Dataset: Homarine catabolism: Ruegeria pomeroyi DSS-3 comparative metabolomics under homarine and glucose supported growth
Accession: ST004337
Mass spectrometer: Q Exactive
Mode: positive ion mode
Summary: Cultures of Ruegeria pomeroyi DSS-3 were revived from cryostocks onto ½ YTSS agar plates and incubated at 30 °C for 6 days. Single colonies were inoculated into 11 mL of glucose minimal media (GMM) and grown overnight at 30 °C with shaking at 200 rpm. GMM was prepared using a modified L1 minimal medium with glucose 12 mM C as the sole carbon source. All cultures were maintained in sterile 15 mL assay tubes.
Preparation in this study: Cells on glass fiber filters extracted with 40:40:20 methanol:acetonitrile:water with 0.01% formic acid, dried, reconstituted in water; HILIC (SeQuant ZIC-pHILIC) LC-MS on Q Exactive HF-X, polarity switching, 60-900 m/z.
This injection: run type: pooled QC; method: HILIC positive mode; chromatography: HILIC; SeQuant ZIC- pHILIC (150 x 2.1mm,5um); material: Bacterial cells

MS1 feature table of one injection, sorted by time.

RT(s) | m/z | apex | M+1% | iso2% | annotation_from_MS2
818 | 87.092 | 3.5e5 | - | - |
818 | 130.050 | 2.7e5 | - | - |
818 | 181.011 | 2.7e5 | - | - |
818 | 97.076 | 2.2e5 | - | - |
818 | 124.100 | 2.1e5 | - | - |
818 | 111.092 | 1.7e5 | - | - |
820 | 148.060 | 6.6e5 | - | - |
820 | 87.092 | 4.6e5 | - | - |
820 | 141.074 | 4.0e5 | - | - |
820 | 130.050 | 3.2e5 | - | - |
820 | 161.092 | 1.7e5 | - | - |
820 | 181.011 | 1.7e5 | - | - |
820 | 147.076 | 1.5e5 | - | - |
820 | 97.076 | 1.5e5 | - | - |
825 | 118.065 | 3.5e5 | - | - |
825 | 148.060 | 1.0e6 | 6 | - |
825 | 87.092 | 1.0e6 | - | - |
825 | 141.074 | 8.9e5 | - | - |
825 | 130.050 | 6.9e5 | 6 | - |
825 | 97.076 | 3.8e5 | - | - |
825 | 181.011 | 3.7e5 | - | - |
825 | 141.113 | 3.4e5 | 5 | - |
825 | 84.045 | 3.2e5 | - | - |
825 | 161.092 | 3.2e5 | - | - |
825 | 101.071 | 3.1e5 | - | - |
825 | 111.092 | 2.9e5 | - | - |
825 | 124.100 | 2.8e5 | - | - |
825 | 147.076 | 2.4e5 | - | - |
825 | 103.087 | 1.9e5 | - | - |
825 | 144.065 | 1.8e5 | - | - |
825 | 98.072 | 1.7e5 | - | - |
825 | 126.103 | 1.5e5 | - | - |
827 | 164.920 | 2.2e5 | - | - |
829 | 142.938 | 2.7e5 | - | - |
829 | 262.888 | 1.6e5 | - | - |
833 | 118.065 | 3.6e5 | - | - |
837 | 118.065 | 3.4e5 | - | - |
839 | 118.065 | 3.4e5 | - | - |
840 | 613.159 | 2.6e5 | - | - |
844 | 118.065 | 3.4e5 | - | - |
844 | 87.092 | 1.9e5 | - | - |
847 | 118.065 | 3.5e5 | - | - |
847 | 478.009 | 6.3e5 | 5 | - |
847 | 230.995 | 5.0e5 | - | - |
847 | 135.023 | 3.2e5 | - | - |
848 | 133.028 | 6.4e6 | - | - |
848 | 248.021 | 2.8e6 | - | - |
848 | 822.991 | 1.5e5 | 23 | 38 |
848 | 363.015 | 8.5e5 | - | - |
848 | 593.003 | 6.2e5 | 8 | 24 |
848 | 707.997 | 3.9e5 | - | - |
848 | 137.983 | 2.4e5 | - | - |
848 | 252.977 | 1.5e5 | - | - |
848 | 250.017 | 2.5e5 | - | - |
849 | 60.064 | 2.9e5 | 3 | - |
854 | 118.065 | 3.5e5 | - | - |
862 | 118.065 | 3.6e5 | - | - |
864 | 262.888 | 1.5e5 | - | - |
865 | 142.938 | 2.7e5 | - | - |
871 | 118.065 | 3.6e5 | - | - |
875 | 118.065 | 3.5e5 | - | - |
877 | 118.065 | 4.3e5 | - | - |
878 | 104.071 | 7.1e5 | - | - |
878 | 118.065 | 4.2e5 | - | - |
878 | 164.920 | 1.9e5 | - | - |
883 | 118.065 | 4.0e5 | - | - |
883 | 118.065 | 4.0e5 | - | - |
888 | 118.065 | 3.9e5 | - | - |
906 | 118.065 | 3.6e5 | - | - |
909 | 87.092 | 1.9e6 | - | - |
909 | 148.060 | 6.6e5 | - | - |
909 | 101.071 | 6.4e5 | - | - |
909 | 141.113 | 5.9e5 | - | - |
909 | 97.076 | 3.1e5 | - | - |
909 | 85.077 | 2.5e5 | - | - |
909 | 103.087 | 2.4e5 | - | - |
909 | 111.092 | 2.3e5 | - | - |
909 | 69.045 | 2.1e5 | - | - |
909 | 161.092 | 1.8e5 | - | - |
909 | 147.076 | 1.8e5 | - | - |
909 | 89.071 | 1.6e5 | - | - |
912 | 87.092 | 1.5e6 | - | - |
912 | 148.060 | 7.4e5 | - | - |
912 | 141.113 | 5.7e5 | 6 | - |
912 | 101.071 | 5.3e5 | - | - |
912 | 141.074 | 3.8e5 | - | - |
912 | 97.076 | 3.4e5 | - | - |
912 | 111.092 | 2.6e5 | - | - |
912 | 130.050 | 2.3e5 | - | - |
912 | 103.087 | 2.2e5 | - | - |
912 | 161.092 | 2.0e5 | - | - |
912 | 147.076 | 1.9e5 | - | - |
912 | 85.077 | 1.9e5 | - | - |
912 | 69.045 | 1.9e5 | - | - |
912 | 75.056 | 1.6e5 | - | - |
912 | 117.066 | 1.6e5 | - | - |
912 | 117.102 | 1.5e5 | - | - |
912 | 98.072 | 1.5e5 | - | - |
912 | 113.071 | 1.5e5 | - | - |
912 | 62.061 | 4.1e5 | - | - |
913 | 118.065 | 4.1e5 | - | - |
918 | 118.065 | 3.9e5 | - | - |
921 | 118.065 | 3.9e5 | - | - |
926 | 118.065 | 4.0e5 | - | - |
927 | 118.065 | 3.9e5 | - | - |
940 | 118.065 | 3.9e5 | - | - |
945 | 147.100 | 1.8e5 | - | - |
949 | 118.065 | 3.8e5 | - | - |
955 | 118.065 | 3.9e5 | - | - |
962 | 148.106 | 2.1e6 | - | - |
962 | 118.065 | 3.9e5 | - | - |
964 | 165.132 | 5.6e5 | - | - |
964 | 149.109 | 2.3e5 | - | - |
971 | 118.065 | 3.9e5 | - | - |
975 | 118.065 | 3.9e5 | - | - |
979 | 118.065 | 4.4e5 | - | - |
989 | 118.065 | 4.1e5 | - | - |
1005 | 118.065 | 4.8e5 | - | - |
1010 | 118.065 | 4.5e5 | - | - |
1013 | 128.954 | 3.8e5 | - | - |
1023 | 118.065 | 4.1e5 | - | - |
1028 | 118.065 | 4.1e5 | - | - |
1029 | 97.076 | 4.4e5 | - | - |
1029 | 111.092 | 3.5e5 | - | - |
1029 | 130.050 | 3.4e5 | - | - |
1029 | 142.938 | 2.3e5 | - | - |
1029 | 103.087 | 1.9e5 | - | - |
1029 | 124.100 | 1.8e5 | - | - |
1029 | 161.092 | 1.7e5 | - | - |
1029 | 126.103 | 1.6e5 | - | - |
1029 | 84.045 | 1.6e5 | - | - |
1029 | 95.061 | 1.5e5 | - | - |
1029 | 117.102 | 1.4e5 | - | - |
1030 | 87.092 | 1.4e6 | - | - |
1030 | 148.060 | 7.1e5 | - | - |
1030 | 141.113 | 4.4e5 | - | - |
1030 | 101.071 | 4.4e5 | - | - |
1030 | 147.076 | 2.1e5 | - | - |
1030 | 69.045 | 2.1e5 | - | - |
1030 | 75.056 | 2.1e5 | - | - |
1030 | 85.077 | 1.6e5 | - | - |
1030 | 89.071 | 1.5e5 | - | - |
1032 | 118.065 | 4.1e5 | - | - |
1035 | 118.065 | 4.3e5 | - | - |
1039 | 118.065 | 4.7e5 | - | - |
1043 | 118.065 | 4.6e5 | - | - |
1047 | 118.065 | 4.4e5 | - | - |
1053 | 118.065 | 4.2e5 | - | - |
1055 | 118.065 | 4.2e5 | - | - |
1057 | 118.065 | 3.9e5 | - | - |
1059 | 104.107 | 3.0e5 | - | - |
1067 | 118.065 | 4.4e5 | - | - |
1071 | 118.065 | 4.5e5 | - | - |
1075 | 118.065 | 4.4e5 | - | - |
1077 | 157.074 | 3.3e5 | - | - |
1080 | 118.065 | 4.0e5 | - | - |
1082 | 118.065 | 4.0e5 | - | - |
1084 | 118.065 | 4.1e5 | - | - |
1093 | 118.065 | 4.1e5 | - | - |
1094 | 94.066 | 4.2e5 | - | - |
1095 | 118.065 | 3.9e5 | - | - |
1099 | 118.065 | 4.2e5 | - | - |
1103 | 118.065 | 4.3e5 | - | - |
1109 | 118.065 | 4.1e5 | - | - |
1112 | 118.065 | 4.1e5 | - | - |
1115 | 118.065 | 3.9e5 | - | - |
1123 | 118.065 | 5.0e5 | - | - |
1128 | 118.065 | 5.0e5 | - | - |
1135 | 118.065 | 4.9e5 | - | - |
1140 | 118.065 | 4.5e5 | - | - |
1143 | 118.065 | 4.5e5 | - | - |
1156 | 118.065 | 4.6e5 | - | - |
1157 | 118.065 | 4.9e5 | - | - |
1159 | 118.065 | 4.8e5 | - | - |
1167 | 118.065 | 4.4e5 | - | - |
1173 | 118.065 | 4.2e5 | - | - |
1174 | 118.065 | 4.1e5 | - | - |
1180 | 118.065 | 4.6e5 | - | - |
1183 | 118.065 | 4.6e5 | - | - |
1192 | 87.092 | 2.3e5 | - | - |
1193 | 118.065 | 4.5e5 | - | - |
1196 | 118.065 | 4.5e5 | - | - |
1198 | 118.065 | 4.3e5 | - | - |
1205 | 118.065 | 5.1e5 | - | - |
1208 | 118.065 | 4.7e5 | - | - |
1211 | 118.065 | 4.7e5 | - | - |
1214 | 118.065 | 4.7e5 | - | - |
1219 | 118.065 | 4.7e5 | - | - |
1223 | 60.064 | 4.5e5 | - | - |
1226 | 118.065 | 4.5e5 | - | - |
1227 | 118.065 | 4.6e5 | - | - |
1230 | 118.065 | 4.5e5 | - | - |
1233 | 175.119 | 1.0e6 | - | - | Arginine, C6H14N4O2 [M+H]+
1235 | 118.065 | 4.5e5 | - | - |
1237 | 118.065 | 4.8e5 | - | - |
1237 | 185.127 | 4.8e6 | - | - |
1237 | 184.124 | 2.1e5 | - | - |
1241 | 138.105 | 2.4e5 | - | - |
1241 | 136.103 | 1.6e5 | - | - |
1242 | 118.065 | 4.4e5 | - | - |
